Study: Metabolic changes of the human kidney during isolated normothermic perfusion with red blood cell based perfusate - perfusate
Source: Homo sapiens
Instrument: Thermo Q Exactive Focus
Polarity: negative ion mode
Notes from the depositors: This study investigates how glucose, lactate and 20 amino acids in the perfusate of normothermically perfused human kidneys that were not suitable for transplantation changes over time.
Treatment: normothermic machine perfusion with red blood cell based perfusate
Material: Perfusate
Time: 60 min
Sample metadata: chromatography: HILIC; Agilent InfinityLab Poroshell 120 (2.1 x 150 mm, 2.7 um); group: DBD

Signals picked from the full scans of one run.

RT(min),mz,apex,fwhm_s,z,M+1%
12.64,364.903,4.4e4,17,-,-
12.64,392.937,8.6e4,19,-,-
12.64,217.003,6.1e4,3,-,-
12.64,576.972,5.9e4,3,-,-
12.64,680.954,5.8e4,7,-,-
12.64,317.976,4.3e4,9,-,-
12.64,534.834,4.2e4,6,-,-
12.64,315.253,3.9e4,4,-,-
12.65,74.033,4.4e4,15,-,-
12.65,143.023,1.6e5,8,-,-
12.65,310.934,1.6e5,19,-,-
12.65,113.993,4.0e4,6,-,-
12.66,82.003,1.4e5,4,-,-
12.66,214.135,1.4e5,93,-,-
12.66,241.217,5.5e4,8,-,-
12.66,455.013,4.5e4,2,-,-
12.66,444.926,4.0e4,1,-,-
12.66,364.876,1.6e5,9,-,-
12.66,436.927,7.7e4,7,-,-
12.66,88.040,7.6e4,9,-,-
12.66,336.890,7.5e4,22,-,-
12.66,83.033,5.3e4,6,-,-
12.66,344.319,4.3e4,7,-,-
12.66,177.040,4.2e4,4,-,-
12.67,430.098,1.1e5,12,-,-
12.67,417.869,9.3e4,18,-,-
12.67,197.013,8.4e4,6,-,-
12.67,396.911,6.3e4,8,-,-
12.68,96.977,6.9e4,18,-,-
12.68,452.064,5.6e4,17,-,-
12.68,293.925,3.5e4,3,-,-
12.68,419.928,7.8e4,3,-,-
12.68,223.110,6.3e4,6,-,-
12.68,534.066,6.3e4,5,-,-
12.68,201.026,6.2e4,169,-,-
12.68,119.070,5.7e4,10,-,-
12.68,137.996,5.2e4,3,-,-
12.68,503.881,5.1e4,8,-,-
12.68,142.065,4.8e4,2,-,-
12.68,420.882,4.3e4,3,-,-
12.68,227.101,4.2e4,3,-,-
12.68,119.947,4.1e4,6,-,-
12.68,136.991,4.0e4,3,-,-
12.69,80.012,2.0e5,20,-,-
12.69,144.024,1.6e5,19,-,-
12.69,143.999,8.7e4,7,-,-
12.69,117.055,4.9e4,2,-,-
12.69,141.903,5.0e4,9,-,-
12.69,254.961,4.3e4,18,-,-
12.70,324.884,2.8e5,25,-,-
12.70,248.960,1.3e5,20,-,-
12.70,84.991,1.3e5,31,-,-
12.70,134.973,1.1e5,5,-,-
12.70,418.892,5.8e4,9,-,-
12.70,151.040,5.1e4,5,-,-
12.70,87.045,5.1e4,3,-,-
12.70,474.940,3.9e4,3,-,-
12.70,468.859,5.0e4,9,-,-
12.70,380.877,3.6e4,2,-,-
12.71,506.006,1.4e5,33,-,-
12.71,342.895,1.1e5,14,-,-
12.71,168.050,7.4e4,7,-,-
12.71,311.085,5.4e4,10,-,-
12.71,248.057,7.6e4,17,-,-
12.71,544.811,6.0e4,4,-,-
12.72,82.003,1.2e5,2,-,-
12.72,76.979,7.7e4,6,-,-
12.72,138.999,5.0e4,7,-,-
12.72,111.947,4.2e4,7,-,-
12.72,354.924,7.0e4,15,-,-
12.72,376.906,6.1e4,10,-,-
12.72,534.066,4.9e4,6,-,-
12.72,116.035,4.6e4,10,-,-
12.72,293.175,4.1e4,3,-,-
12.72,288.082,3.7e4,5,-,-
12.73,272.921,6.7e4,9,-,-
12.73,511.107,5.1e4,5,-,-
12.73,312.879,4.6e4,3,-,-
12.74,280.920,2.6e5,36,-,-
12.74,228.931,2.5e5,20,-,-
12.74,196.865,9.3e4,11,-,-
12.74,294.903,8.1e4,9,-,-
12.74,390.063,7.9e4,12,-,-
12.74,305.875,7.0e4,12,-,-
12.74,206.950,5.5e4,12,-,-
12.74,137.996,5.2e4,13,-,-
12.74,414.086,3.4e4,4,-,-
12.74,314.908,2.4e5,22,-,-
12.74,164.978,1.5e5,30,-,-
12.74,82.003,1.1e5,2,-,-
12.74,244.962,6.3e4,17,-,-
12.74,474.045,5.0e4,16,-,-
12.74,428.870,3.7e4,2,-,-
12.74,337.235,3.0e4,7,-,-
12.74,547.935,3.0e4,2,-,-
12.75,198.965,1.7e5,20,-,-
12.75,142.245,5.4e4,8,-,-
12.75,271.945,4.0e4,6,-,-
12.75,466.908,3.2e4,4,-,-
12.75,227.101,5.0e4,3,-,-
12.75,444.952,3.6e4,3,-,-
12.76,201.412,4.9e4,2,-,-
12.77,82.003,1.2e5,5,-,-
12.77,287.397,5.2e4,7,-,-
12.77,525.953,3.5e4,2,-,-
12.77,274.886,3.4e4,2,-,-
12.78,132.868,9.7e4,33,-,-
12.78,254.897,5.7e4,13,-,-
12.79,111.000,6.6e4,13,-,-
12.79,232.915,5.9e4,23,-,-
12.79,76.979,5.5e4,8,-,-
12.79,178.980,3.7e4,9,-,-
12.79,141.054,7.1e4,5,-,-
12.79,98.967,6.9e4,15,-,-
12.79,464.039,3.8e4,2,-,-
12.79,312.879,3.0e4,5,-,-
12.80,141.059,2.3e5,1,-,-
12.80,165.951,6.0e4,5,-,-
12.80,190.955,5.4e4,9,-,-
12.80,302.947,4.0e4,4,-,-
12.80,151.061,3.5e4,2,-,-
12.80,725.930,3.3e4,4,-,-
12.80,256.905,3.0e4,4,-,-
12.80,115.007,2.7e5,17,-,-
12.80,188.939,2.5e5,22,-,-
12.80,392.042,6.6e4,18,-,-
12.80,134.865,5.4e4,10,-,-
12.81,178.963,5.3e4,11,-,-
12.81,83.033,4.0e4,19,-,-
12.81,317.976,3.8e4,10,-,-
12.81,376.906,3.7e4,6,-,-
12.81,184.968,3.2e4,4,-,-
12.81,174.899,7.1e4,6,-,-
12.82,308.060,1.4e5,31,-,-
12.82,222.934,3.3e4,3,-,-
12.82,80.012,1.9e5,20,-,-
12.82,147.049,4.9e4,10,-,-
12.84,132.868,7.7e4,11,-,-
12.84,117.055,3.8e4,8,-,-
12.84,159.077,1.0e5,32,-,-
12.84,281.248,4.9e4,13,-,-
12.84,138.999,4.4e4,5,-,-
12.84,185.154,3.7e4,4,-,-
12.84,231.023,3.0e4,4,-,-
12.85,250.939,3.9e4,9,-,-
12.86,158.126,3.9e4,2,-,-
12.86,139.804,3.1e4,3,-,-
12.86,486.020,4.0e4,6,-,-
12.86,274.887,3.5e4,3,-,-
12.87,196.865,7.4e4,7,-,-
12.87,175.006,5.8e4,9,-,-
12.87,119.000,5.6e4,22,-,-
12.87,166.957,4.7e4,9,-,-
12.87,159.939,3.8e4,3,-,-
12.87,241.217,5.5e4,23,-,-
12.87,293.175,4.3e4,9,-,-
12.88,370.060,1.7e5,30,-,-
12.88,140.981,5.5e4,8,-,-
12.88,205.071,4.9e4,10,-,-
12.88,221.104,4.0e4,12,-,-
12.88,125.900,3.0e4,7,-,-
12.88,256.905,3.0e4,13,-,-
12.88,122.967,3.0e4,6,-,-
12.88,103.003,7.6e4,17,-,-
12.88,76.979,4.9e4,7,-,-
12.88,172.088,4.3e4,6,-,-
12.88,111.947,4.2e4,19,-,-
12.88,311.085,4.0e4,8,-,-
12.88,681.967,3.9e4,16,-,-
12.88,278.986,3.9e4,3,-,-
12.89,131.035,3.4e4,5,-,-
12.89,147.946,3.1e4,7,-,-
12.89,141.060,2.7e5,4,-,-
12.89,134.973,1.5e5,22,-,-
12.89,217.002,6.2e4,69,-,-
12.89,122.033,5.2e4,12,-,-
12.89,138.999,3.5e4,2,-,-
12.89,183.004,3.4e4,11,-,-
12.89,605.955,3.2e4,21,-,-
12.90,149.108,4.3e4,7,-,-
12.90,188.966,4.2e4,7,-,-
12.90,164.011,3.9e4,3,-,-
12.90,173.045,3.4e4,9,-,-
12.90,169.011,3.2e4,3,-,-
12.91,186.077,1.1e5,14,-,-
12.91,187.072,4.3e4,5,-,-
12.91,201.122,3.1e4,5,-,-
12.91,161.045,2.4e5,16,-,-
12.91,235.953,6.3e4,4,-,-
12.91,143.034,4.1e4,9,-,-
12.91,171.066,3.0e4,2,-,-
12.92,239.016,1.3e5,5,-,-
12.92,162.041,1.1e5,7,-,-
12.92,229.119,1.0e5,12,-,-
12.92,189.077,7.9e4,11,-,-
12.92,210.088,3.7e4,7,-,-
12.92,116.962,3.2e4,6,-,-
12.92,175.020,2.5e5,8,-,-
12.92,191.055,7.3e4,9,-,-
12.93,140.973,2.4e5,6,-,-
12.93,247.990,1.8e5,5,-,-
12.93,125.900,4.7e4,4,-,-
12.93,132.030,4.0e4,2,-,-
12.93,153.030,3.1e4,4,-,-
12.93,201.412,6.0e4,15,-,-
12.93,159.030,3.5e4,5,-,-
12.93,272.922,3.3e4,3,-,-
12.94,177.040,1.6e5,14,-,-
12.94,158.046,7.0e4,20,-,-
12.94,485.026,5.7e4,12,-,-
12.94,174.907,5.7e4,35,-,-
12.94,174.040,4.2e4,7,-,-
12.94,265.147,4.1e4,5,-,-
12.94,145.077,3.7e4,15,-,-
12.94,158.127,3.7e4,20,-,-
12.94,311.168,3.6e4,12,-,-
12.94,253.217,3.5e4,20,-,-
12.94,189.040,3.3e4,4,-,-
12.94,214.910,3.9e4,22,-,-
12.94,185.154,3.4e4,3,-,-
12.95,157.050,1.3e5,35,-,-
12.95,290.088,3.0e4,6,-,-
12.96,358.106,8.8e4,10,-,-
12.96,140.987,6.0e4,17,-,-
12.96,315.041,1.9e5,9,-,-
12.96,133.014,1.7e5,20,-,-
12.96,190.035,7.8e4,9,-,-
12.96,224.095,5.8e4,343,-,-
12.96,175.005,5.4e4,3,-,-
12.96,659.986,4.7e4,15,-,-
12.96,192.911,3.5e4,9,-,-
12.96,220.944,3.2e4,2,-,-
12.97,205.035,1.7e5,11,-,-
12.97,163.024,1.2e5,9,-,-
12.97,123.021,8.9e4,15,-,-
12.97,134.865,3.6e4,5,-,-
12.97,149.009,1.1e5,10,-,-
12.97,111.008,1.0e5,31,-,-
12.97,119.070,5.4e4,8,-,-
12.97,344.319,5.1e4,3,-,-
12.98,270.061,4.7e4,8,-,-
12.98,157.994,3.8e4,5,-,-
12.99,172.901,7.4e4,82,-,-
13.00,115.007,2.8e5,7,-,-
13.00,174.012,6.6e4,364,-,-
13.00,158.969,4.1e4,25,-,-
13.00,169.086,3.6e4,19,-,-
13.00,150.002,3.0e4,17,-,-
13.00,151.061,4.3e4,4,-,-
13.01,343.994,7.3e4,10,-,-
13.01,119.000,4.6e4,11,-,-
13.01,125.900,4.2e4,7,-,-
13.01,209.030,6.4e4,10,-,-
13.01,388.876,6.3e4,32,-,-
13.02,207.014,5.1e4,18,-,-
13.02,111.020,4.9e4,17,-,-
13.02,138.935,3.6e4,6,-,-
13.02,94.990,8.5e4,190,-,-
13.02,290.077,3.3e4,9,-,-
13.03,141.060,1.5e5,8,-,-
13.03,194.029,7.3e4,16,-,-
13.03,202.035,4.4e4,18,-,-
13.03,154.965,3.3e4,33,-,-
13.03,213.963,3.0e4,6,-,-
13.03,174.899,7.6e4,14,-,-
13.03,125.900,5.3e4,7,-,-
13.03,172.088,4.0e4,16,-,-
13.03,91.031,3.2e4,2,-,-
13.03,161.108,3.2e4,48,-,-
13.04,194.410,6.4e4,17,-,-
13.04,151.026,3.1e4,14,-,-
13.05,548.866,2.3e5,63,-,-
13.05,768.789,3.0e4,21,-,-
13.06,178.927,3.3e4,10,-,-
13.06,175.024,3.3e4,4,-,-
13.06,147.946,3.1e4,10,-,-
13.06,140.981,3.1e4,4,-,-
13.07,141.063,1.2e5,8,-,-
13.07,177.982,3.4e4,2,-,-
13.07,129.019,2.8e5,369,-,-
13.07,123.021,1.0e5,55,-,-
13.08,192.911,3.1e4,4,-,-
13.09,153.991,3.3e4,12,-,-
13.10,140.972,1.2e5,3,-,-
13.10,193.911,7.8e4,5,-,-
13.10,119.000,4.9e4,15,-,-
13.10,156.894,3.9e4,12,-,-
13.11,115.007,2.7e5,2,-,-
13.11,100.009,6.4e4,8,-,-
13.11,76.979,3.8e4,3,-,-
13.11,178.963,3.2e4,2,-,-
13.11,80.974,2.4e5,33,-,-
13.11,193.023,5.5e4,5,-,-
13.12,98.972,3.2e4,9,-,-
13.13,287.081,2.2e5,28,-,-
13.13,125.900,4.9e4,2,-,-
13.13,175.012,3.0e4,1,-,-
13.14,174.892,2.2e5,2,-,-
13.15,533.067,6.4e4,28,-,-
13.15,115.007,2.7e5,7,-,-
13.15,103.003,6.5e4,125,-,-
13.15,175.005,5.4e4,9,-,-
13.15,173.282,3.4e4,23,-,-
13.15,76.979,3.3e4,2,-,-
13.16,76.970,4.8e4,6,-,-
13.16,406.840,4.0e4,4,-,-
13.17,318.360,3.8e4,3,-,-
13.19,125.900,4.1e4,6,-,-
13.19,119.070,4.3e4,11,-,-
13.20,175.005,5.0e4,4,-,-
13.20,467.046,4.5e4,30,-,-
13.20,174.893,2.4e5,3,-,-
13.20,185.154,3.1e4,4,-,-
13.21,193.026,4.9e4,5,-,-
13.21,87.045,4.3e4,60,-,-
13.22,151.061,3.0e4,5,-,-
13.22,85.029,6.4e4,25,-,-
13.22,165.951,5.6e4,14,-,-
13.22,125.900,3.8e4,7,-,-
13.22,256.938,3.6e4,6,-,-
13.23,76.979,3.1e4,6,-,-
13.24,175.019,2.6e5,6,-,-
13.24,186.078,5.2e4,2,-,-
13.25,174.893,2.4e5,2,-,-
13.25,115.007,2.4e5,1,-,-
13.25,140.986,4.7e4,9,-,-
13.25,175.007,4.2e4,5,-,-
13.27,78.958,2.4e5,2,-,-
13.27,96.986,3.2e4,6,-,-
13.28,76.979,3.5e4,4,-,-
13.28,407.838,3.2e4,7,-,-
13.30,193.025,3.7e4,6,-,-
13.30,115.007,2.6e5,3,-,-
13.31,140.971,6.2e4,2,-,-
13.31,118.999,4.3e4,6,-,-
13.32,175.021,1.3e5,2,-,-
13.32,88.040,5.6e4,53,-,-
13.32,145.077,3.0e4,9,-,-
13.32,256.947,5.2e4,55,-,-
13.33,76.979,3.9e4,10,-,-
13.33,445.034,3.9e4,19,-,-
13.33,187.097,3.1e4,8,-,-
13.34,464.036,1.7e5,142,1,18
13.34,125.900,3.7e4,5,-,-
13.34,175.018,2.8e5,7,-,-
13.35,332.909,1.1e5,209,-,-
13.35,175.005,5.9e4,9,-,-
13.35,158.956,3.1e4,38,-,-
13.36,80.974,2.1e5,43,-,-
13.36,96.977,7.0e4,2,-,-
13.37,125.900,3.7e4,3,-,-
13.38,174.894,2.7e5,6,-,-
13.38,140.972,5.3e4,15,-,-
13.38,193.025,4.1e4,4,-,-
13.38,156.894,4.0e4,8,-,-
13.39,172.088,3.5e4,9,-,-
13.39,175.020,2.5e5,3,-,-
13.39,272.924,1.3e5,157,-,-
13.40,96.977,5.7e4,2,-,-
13.42,125.900,4.0e4,2,-,-
13.42,221.066,3.0e4,16,-,-
13.43,118.999,4.4e4,4,-,-
13.43,115.007,2.7e5,3,-,-
13.44,88.988,2.2e5,53,-,-
13.44,141.062,4.9e4,5,-,-
13.44,140.986,4.6e4,6,-,-
13.44,256.938,3.1e4,11,-,-
13.44,175.018,2.7e5,2,-,-
13.44,119.069,5.0e4,7,-,-
13.44,173.281,3.5e4,6,-,-
13.46,76.970,5.6e4,20,-,-
13.47,78.958,2.6e5,11,-,-
13.47,185.154,3.5e4,11,-,-
13.48,115.007,2.6e5,2,-,-
13.48,352.924,2.1e5,113,-,-
13.48,117.019,7.9e4,331,-,-
13.49,174.894,2.7e5,7,-,-
13.49,444.031,2.5e5,332,-,-
13.49,119.000,4.7e4,5,-,-
13.49,125.900,4.6e4,4,-,-
13.49,156.893,3.9e4,40,-,-
13.51,605.955,3.0e4,3,-,-
13.52,96.977,6.3e4,3,-,-
13.53,115.007,2.4e5,3,-,-
13.53,193.025,3.5e4,25,-,-
13.54,176.655,3.4e4,14,-,-
13.57,76.979,3.5e4,10,-,-
13.58,78.959,1.7e5,4,-,-
13.58,256.871,7.8e4,99,-,-
13.58,76.970,5.7e4,15,-,-
13.58,96.977,6.1e4,9,-,-
13.59,115.007,2.5e5,9,-,-
13.61,174.899,6.6e4,11,-,-
13.62,125.900,4.2e4,15,-,-
13.64,78.958,2.8e5,6,-,-
13.64,185.154,3.3e4,169,-,-
13.64,175.024,3.4e4,2,-,-
13.65,175.020,2.2e5,7,-,-
13.65,187.097,3.0e4,16,-,-
13.67,174.893,2.2e5,6,-,-
